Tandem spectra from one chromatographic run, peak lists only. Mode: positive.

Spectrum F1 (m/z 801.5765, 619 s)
(87.0426 323),(101.0947 165),(117.0921 294),(175.1373 185),(197.1171 163),(267.1854 199),(447.2975 214),(505.3384 199),(525.3519 214),(525.8580 177),(561.3597 165),(612.4169 197),(612.9275 163),(737.5069 160),(777.5380 153),(795.5413 202),(796.5538 175),(801.5711 999)

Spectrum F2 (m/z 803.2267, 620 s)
(81.0308 24),(117.0909 22),(215.1516 27),(233.1754 24),(273.1859 29),(402.9457 22),(447.2992 23),(467.3108 23),(496.8235 23),(679.4590 29),(737.5021 39),(795.5532 34),(799.5720 29),(800.0317 23),(800.5544 59),(801.2336 162),(801.5722 122),(803.2238 999)

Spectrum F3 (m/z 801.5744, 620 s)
(87.0427 196),(117.0923 388),(233.1788 295),(325.2238 254),(380.2527 288),(438.2929 240),(467.3193 405),(554.8779 199),(583.4019 381),(612.4156 299),(737.5023 374),(783.5508 247),(795.5474 429),(798.9085 199),(799.5402 258),(799.5870 251),(799.9196 237),(801.5765 999)

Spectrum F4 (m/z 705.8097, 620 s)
(227.8134 42),(228.1466 43),(229.1412 56),(244.1636 49),(365.1390 999),(366.1400 85),(686.7950 164),(687.1446 173),(687.4926 67),(687.8182 88),(688.1397 61),(702.2427 46),(702.3868 46),(702.5129 45),(703.4485 46),(703.5095 61),(704.1539 55),(705.8063 502)

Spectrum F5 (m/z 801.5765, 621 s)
(81.0314 186),(87.0449 241),(99.0769 447),(117.0914 255),(175.1329 195),(215.1605 312),(438.2854 203),(447.2968 218),(467.3063 424),(563.3790 332),(737.5089 278),(738.5089 198),(795.5383 349),(796.5535 186),(797.5997 235),(799.5836 232),(800.0078 223),(801.5735 999)

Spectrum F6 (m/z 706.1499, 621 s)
(87.0460 48),(206.1450 55),(233.1738 47),(246.1907 48),(363.2485 51),(365.1356 999),(366.1408 225),(431.0226 49),(496.3491 49),(563.3788 82),(686.8119 175),(687.1270 170),(687.4708 100),(703.5060 59),(703.8118 98),(704.1537 172),(704.4813 211),(706.1519 902)

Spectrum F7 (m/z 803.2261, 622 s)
(117.0918 46),(215.1489 39),(364.2582 31),(383.2632 35),(389.2516 33),(438.2939 39),(447.2928 74),(496.3326 35),(679.4601 54),(737.5026 52),(795.5500 45),(796.5642 38),(800.5494 58),(800.8896 35),(801.2370 138),(801.5671 208),(801.6234 68),(803.2272 999)

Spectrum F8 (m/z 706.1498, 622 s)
(81.0291 96),(200.1221 64),(215.1498 77),(228.8124 67),(365.1375 789),(366.1372 153),(429.2834 75),(533.3314 64),(563.3700 61),(686.8121 221),(687.1381 135),(687.4705 64),(703.4500 95),(703.5721 76),(703.8211 92),(704.1605 156),(704.4910 252),(706.1464 999)

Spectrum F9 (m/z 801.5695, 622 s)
(99.0818 183),(157.1229 163),(233.1774 274),(302.2157 166),(314.2030 157),(409.2622 194),(438.7855 228),(447.2935 155),(467.3136 165),(496.8322 142),(505.3321 155),(679.4651 253),(737.5045 205),(795.5459 242),(796.5471 155),(799.5643 172),(799.9169 137),(801.5739 999)

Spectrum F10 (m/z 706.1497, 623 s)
(99.0796 57),(117.0907 57),(145.0889 64),(197.1184 59),(200.1227 105),(229.1427 55),(255.1579 63),(258.1660 95),(331.2155 59),(337.1089 110),(365.1396 967),(366.1387 223),(686.8026 100),(687.1450 202),(687.4864 194),(703.8109 142),(704.4931 179),(706.1544 999)

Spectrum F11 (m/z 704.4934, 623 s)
(81.0317 167),(87.0443 304),(99.0790 122),(175.1264 83),(215.1435 91),(244.1684 200),(330.2111 87),(365.1333 999),(366.1311 80),(564.3825 83),(603.4128 96),(669.8888 93),(670.6346 83),(686.8130 180),(687.4750 148),(702.1398 96),(702.4047 91),(702.8176 95)

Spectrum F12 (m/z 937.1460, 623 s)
(99.0819 87),(157.1270 54),(177.1254 55),(186.1239 57),(273.1921 82),(649.4919 62),(670.4510 59),(686.7928 61),(803.5626 78),(871.7225 55),(880.9488 57),(913.6516 64),(932.6993 62),(933.1087 62),(934.0361 76),(934.6667 411),(935.1627 236),(937.1424 999)

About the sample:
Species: Homo sapiens
Mass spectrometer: maXis
Material: feces
Dataset: Danone fermentation study
